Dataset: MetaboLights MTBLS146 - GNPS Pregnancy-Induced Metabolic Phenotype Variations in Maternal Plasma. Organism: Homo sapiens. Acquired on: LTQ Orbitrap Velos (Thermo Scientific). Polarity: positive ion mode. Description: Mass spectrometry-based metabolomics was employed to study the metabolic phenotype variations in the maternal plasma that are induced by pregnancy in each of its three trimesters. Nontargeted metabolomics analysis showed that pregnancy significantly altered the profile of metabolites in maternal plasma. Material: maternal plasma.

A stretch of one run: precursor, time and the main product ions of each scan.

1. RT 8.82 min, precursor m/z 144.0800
> 126.064(100)
> 101.076(40)
> 70.058(17)
> 100.042(14)
> 117.963(10)
> 85.073(9)
> 114.132(9)
> 115.121(9)
> 111.149(9)
> 129.094(8)
> 108.915(6)

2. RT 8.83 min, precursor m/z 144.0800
> 117.121(100)
> 127.020(53)
> 128.124(21)
> 115.124(20)
> 129.994(16)
> 100.988(10)
> 102.072(10)
> 113.074(8)
> 126.085(8)
> 100.042(6)
> 88.092(5)

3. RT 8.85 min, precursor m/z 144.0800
> 117.150(100)
> 126.152(44)
> 112.073(42)
> 118.139(30)
> 127.123(23)
> 99.122(19)
> 101.047(18)
> 111.078(12)
> 88.121(7)
> 102.079(7)

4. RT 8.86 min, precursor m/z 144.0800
> 117.099(100)
> 126.133(51)
> 127.161(45)
> 116.125(33)
> 100.110(24)
> 118.102(24)
> 112.119(22)
> 74.093(21)
> 84.942(18)
> 101.001(14)
> 99.097(10)
> 121.114(10)
> 111.124(8)
> 109.078(6)
> 88.125(5)

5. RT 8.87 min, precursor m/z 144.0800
> 101.036(100)
> 116.132(77)
> 99.091(45)
> 107.118(36)
> 115.101(32)
> 113.138(31)
> 100.105(23)
> 87.961(18)
> 114.032(14)

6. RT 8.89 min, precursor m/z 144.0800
> 117.130(100)
> 111.135(23)
> 115.002(19)
> 112.898(9)
> 129.171(7)

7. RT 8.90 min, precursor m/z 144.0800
> 117.109(100)
> 127.154(37)
> 126.074(12)
> 88.104(8)
> 129.849(5)
> 56.008(4)
> 107.050(4)

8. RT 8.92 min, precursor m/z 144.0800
> 117.072(100)
> 112.153(49)
> 127.100(40)
> 126.090(37)
> 116.124(35)
> 102.064(15)
> 101.102(8)
> 74.080(5)
> 70.081(4)

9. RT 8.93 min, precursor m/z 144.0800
> 111.111(100)
> 88.104(97)
> 128.148(87)
> 102.010(51)
> 118.151(42)
> 85.030(36)
> 73.990(33)
> 104.120(31)
> 113.917(20)

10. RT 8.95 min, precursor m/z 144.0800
> 112.088(100)
> 117.129(70)
> 127.125(65)
> 98.118(35)
> 101.051(35)
> 85.114(10)
> 116.140(8)
> 115.077(7)
> 59.999(4)

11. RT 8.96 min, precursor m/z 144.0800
> 112.131(100)
> 127.062(88)
> 98.131(59)
> 117.127(49)
> 99.125(13)
> 128.117(10)
> 100.881(9)
> 109.136(8)
> 113.110(5)
> 88.106(5)
> 129.094(4)

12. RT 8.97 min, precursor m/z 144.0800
> 112.090(100)
> 126.124(39)
> 127.121(29)
> 113.078(10)
> 101.038(8)
> 85.086(7)
> 128.160(6)

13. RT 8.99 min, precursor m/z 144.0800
> 112.064(100)
> 117.147(71)
> 126.123(27)
> 111.116(26)
> 127.057(22)
> 84.087(21)
> 99.061(20)
> 116.115(19)
> 115.055(16)
> 102.140(11)
> 88.102(11)
> 101.075(7)
> 100.099(6)
> 103.019(6)
> 85.041(6)

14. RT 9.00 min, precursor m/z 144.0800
> 112.130(100)
> 127.030(42)
> 117.123(26)
> 84.104(20)
> 113.035(19)
> 100.983(19)
> 84.982(16)
> 111.004(12)
> 118.079(11)
> 99.111(11)
> 100.009(9)
> 129.936(6)
> 127.965(6)

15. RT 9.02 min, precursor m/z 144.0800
> 112.153(100)
> 126.119(38)
> 127.080(37)
> 98.084(29)
> 101.097(18)
> 99.102(16)
> 111.065(12)
> 102.106(7)
> 128.000(5)

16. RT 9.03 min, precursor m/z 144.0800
> 112.115(100)
> 127.112(63)
> 117.159(43)
> 116.024(34)
> 102.055(24)
> 101.074(20)
> 85.042(11)
> 113.143(9)
> 121.092(7)
> 115.060(7)
> 99.136(6)

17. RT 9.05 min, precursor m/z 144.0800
> 112.089(100)
> 127.070(67)
> 126.053(40)
> 117.093(27)
> 99.080(24)
> 85.116(17)
> 101.039(14)
> 102.041(14)
> 115.021(8)
> 99.993(8)
> 109.071(7)
> 128.066(7)
> 113.074(6)

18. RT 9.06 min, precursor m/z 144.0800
> 112.034(100)
> 98.104(44)
> 116.146(30)
> 127.046(27)
> 126.131(25)
> 101.073(19)
> 99.074(18)
> 88.081(15)
> 102.138(15)
> 117.115(14)
> 115.032(12)
> 100.104(9)
> 85.088(9)
> 111.080(9)
> 109.083(8)
> 112.956(6)

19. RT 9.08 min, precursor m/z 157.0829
> 125.012(100)
> 139.072(83)
> 127.115(13)
> 140.184(9)
> 85.062(9)
> 126.094(8)
> 113.144(6)
> 115.152(6)
> 114.153(5)
> 130.091(5)

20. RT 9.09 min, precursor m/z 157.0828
> 124.983(100)
> 139.150(57)
> 111.107(15)
> 129.136(14)
> 127.034(13)
> 126.100(6)
> 85.039(6)
> 115.152(5)
> 121.035(5)
> 113.134(4)

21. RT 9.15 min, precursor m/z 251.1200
> 223.030(100)
> 218.974(27)
> 233.138(12)
> 204.944(10)
> 206.957(6)
> 191.031(5)

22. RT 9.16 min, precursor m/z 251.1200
> 223.039(100)
> 219.026(26)
> 205.023(13)
> 233.125(12)
> 207.068(7)
> 191.096(6)

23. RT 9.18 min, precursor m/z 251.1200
> 223.016(100)
> 219.001(23)
> 233.092(12)
> 205.002(7)
> 207.112(6)
> 191.091(5)

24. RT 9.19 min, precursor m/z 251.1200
> 223.029(100)
> 218.981(24)
> 233.237(12)
> 204.991(10)
> 207.045(6)
> 191.067(4)

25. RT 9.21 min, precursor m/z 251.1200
> 223.028(100)
> 219.020(23)
> 233.197(13)
> 204.993(8)
> 207.191(5)

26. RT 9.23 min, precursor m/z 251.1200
> 223.034(100)
> 218.985(23)
> 204.968(10)
> 233.176(9)
> 207.043(6)
> 190.986(5)

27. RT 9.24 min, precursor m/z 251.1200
> 223.013(100)
> 219.004(25)
> 233.216(12)
> 205.014(8)
> 190.959(5)
> 207.084(5)
> 209.021(4)

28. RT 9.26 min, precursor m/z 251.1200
> 222.982(100)
> 218.954(22)
> 233.085(10)
> 204.902(7)
> 190.970(6)
> 207.055(5)

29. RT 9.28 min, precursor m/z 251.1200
> 223.007(100)
> 219.002(23)
> 233.152(11)
> 205.039(9)
> 191.022(5)
> 207.096(5)

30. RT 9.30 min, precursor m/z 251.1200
> 223.010(100)
> 219.006(21)
> 233.107(11)
> 205.009(9)
> 191.028(5)
> 207.021(4)

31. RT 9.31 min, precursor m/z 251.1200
> 223.036(100)
> 219.001(19)
> 233.105(12)
> 204.995(11)
> 191.092(5)

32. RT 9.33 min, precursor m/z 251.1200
> 223.017(100)
> 218.976(18)
> 233.082(13)
> 204.980(12)
> 206.999(5)
> 191.011(4)
> 209.111(4)

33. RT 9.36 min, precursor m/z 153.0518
> 121.059(100)
> 135.047(66)
> 125.081(38)
> 111.055(14)
> 93.041(9)
> 139.021(6)
> 136.044(4)

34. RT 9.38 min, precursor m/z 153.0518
> 121.039(100)
> 135.020(68)
> 125.077(37)
> 111.117(15)
> 107.116(13)
> 139.029(9)
> 109.107(8)
> 136.067(7)
> 83.080(7)

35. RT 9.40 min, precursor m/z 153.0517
> 121.023(100)
> 135.120(65)
> 125.039(36)
> 111.096(15)
> 139.004(8)
> 107.115(7)
> 93.063(6)
> 109.121(6)
> 136.034(4)

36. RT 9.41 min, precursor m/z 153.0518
> 121.087(100)
> 135.085(69)
> 125.090(30)
> 111.085(13)
> 139.120(6)
> 135.998(6)
> 95.077(4)

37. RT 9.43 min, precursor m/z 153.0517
> 121.067(100)
> 135.091(66)
> 125.077(38)
> 111.103(18)
> 107.120(17)
> 139.119(8)
> 109.107(7)
> 136.091(5)

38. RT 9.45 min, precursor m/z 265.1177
> 247.282(100)
> 147.113(13)
> 219.121(11)
> 136.136(6)
> 237.063(4)

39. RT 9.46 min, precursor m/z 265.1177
> 247.276(100)
> 147.191(13)
> 219.223(10)

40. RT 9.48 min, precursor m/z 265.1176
> 247.202(100)
> 147.160(13)
> 219.135(11)
> 136.172(7)
> 223.074(4)
> 237.053(4)

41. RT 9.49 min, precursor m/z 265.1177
> 247.230(100)
> 147.116(13)
> 219.139(11)
> 136.158(5)
> 223.082(4)

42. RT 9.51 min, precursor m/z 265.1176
> 247.286(100)
> 147.164(13)
> 219.159(11)
> 223.100(4)
> 237.081(4)

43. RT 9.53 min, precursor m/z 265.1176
> 247.199(100)
> 147.124(13)
> 219.112(10)
> 136.115(6)
> 223.043(5)
> 237.047(5)

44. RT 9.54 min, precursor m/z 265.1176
> 247.194(100)
> 147.098(13)
> 219.136(12)
> 136.136(6)
> 237.104(5)
> 223.041(5)

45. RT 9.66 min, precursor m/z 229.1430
> 211.159(100)
> 147.047(45)
> 129.103(36)
> 193.143(12)
> 181.106(9)
> 111.133(7)
> 198.030(7)
> 197.062(6)
> 141.112(5)

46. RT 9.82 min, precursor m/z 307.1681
> 199.011(100)
> 275.125(80)
> 289.244(36)
> 263.128(19)
> 181.144(13)
> 248.135(13)
> 247.296(12)
> 261.136(7)
> 257.212(6)
> 277.162(5)
> 151.118(5)
> 163.162(4)

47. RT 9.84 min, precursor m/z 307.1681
> 198.974(100)
> 275.124(51)
> 289.152(24)
> 263.077(20)
> 180.990(13)
> 248.077(10)
> 261.255(5)
> 247.210(5)

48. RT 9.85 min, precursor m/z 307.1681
> 198.978(100)
> 275.080(55)
> 289.197(23)
> 263.127(21)
> 181.019(13)
> 248.107(10)
> 261.129(6)
> 247.170(6)

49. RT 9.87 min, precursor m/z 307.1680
> 199.009(100)
> 275.139(56)
> 289.205(26)
> 263.100(22)
> 181.016(13)
> 248.201(11)
> 247.194(7)

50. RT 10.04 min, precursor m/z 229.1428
> 211.129(100)
> 147.095(43)
> 129.102(36)
> 193.121(12)
> 197.095(7)
> 141.106(5)
> 201.061(5)

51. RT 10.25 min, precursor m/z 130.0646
> 84.079(100)
> 102.118(37)
> 112.101(30)
> 87.054(28)
> 86.060(11)
> 99.080(8)
> 103.107(6)
> 101.023(5)

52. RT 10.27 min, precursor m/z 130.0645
> 84.081(100)
> 74.094(89)
> 87.021(71)
> 86.101(22)
> 103.112(16)
> 85.047(14)
> 99.107(11)
> 83.077(9)
> 58.072(5)

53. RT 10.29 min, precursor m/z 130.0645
> 84.098(100)
> 74.082(86)
> 87.096(41)
> 102.122(39)
> 85.070(16)
> 86.075(14)
> 99.065(14)
> 113.139(13)
> 97.115(7)

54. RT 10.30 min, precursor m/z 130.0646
> 84.079(100)
> 74.102(62)
> 87.002(40)
> 112.127(36)
> 113.054(11)
> 86.092(11)
> 99.139(10)
> 85.097(9)

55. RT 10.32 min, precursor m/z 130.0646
> 84.085(100)
> 87.019(37)
> 112.135(29)
> 86.042(19)
> 113.149(17)
> 98.126(14)
> 99.085(13)
> 101.044(7)
> 103.051(6)

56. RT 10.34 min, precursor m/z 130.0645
> 84.089(100)
> 102.100(54)
> 87.055(41)
> 113.075(26)
> 112.141(26)
> 86.105(21)
> 98.128(14)
> 103.130(7)
> 98.995(6)
> 100.070(5)

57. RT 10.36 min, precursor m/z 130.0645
> 84.093(100)
> 86.995(36)
> 112.130(18)
> 86.102(17)
> 98.057(13)
> 101.070(8)
> 103.060(8)
> 99.093(7)

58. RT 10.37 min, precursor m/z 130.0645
> 74.080(100)
> 87.046(82)
> 98.064(38)
> 113.152(36)
> 86.026(35)
> 99.114(21)
> 85.046(18)
> 103.118(9)
> 101.103(7)

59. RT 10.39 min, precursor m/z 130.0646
> 84.088(100)
> 102.132(54)
> 74.075(49)
> 87.019(42)
> 86.064(15)
> 113.097(13)
> 98.104(12)
> 99.097(5)

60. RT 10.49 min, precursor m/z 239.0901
> 179.065(100)
> 221.074(76)
> 193.081(57)
> 131.142(6)

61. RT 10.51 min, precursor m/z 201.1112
> 183.088(100)
> 129.062(89)
> 147.077(7)
> 169.103(7)
> 173.106(6)

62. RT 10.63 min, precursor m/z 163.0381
> 133.074(100)
> 135.095(28)
> 131.020(20)
> 149.130(10)
> 121.089(7)
> 145.073(6)
> 134.061(5)

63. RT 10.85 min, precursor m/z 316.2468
> 257.247(100)
> 155.164(20)
> 256.265(10)
> 298.230(5)
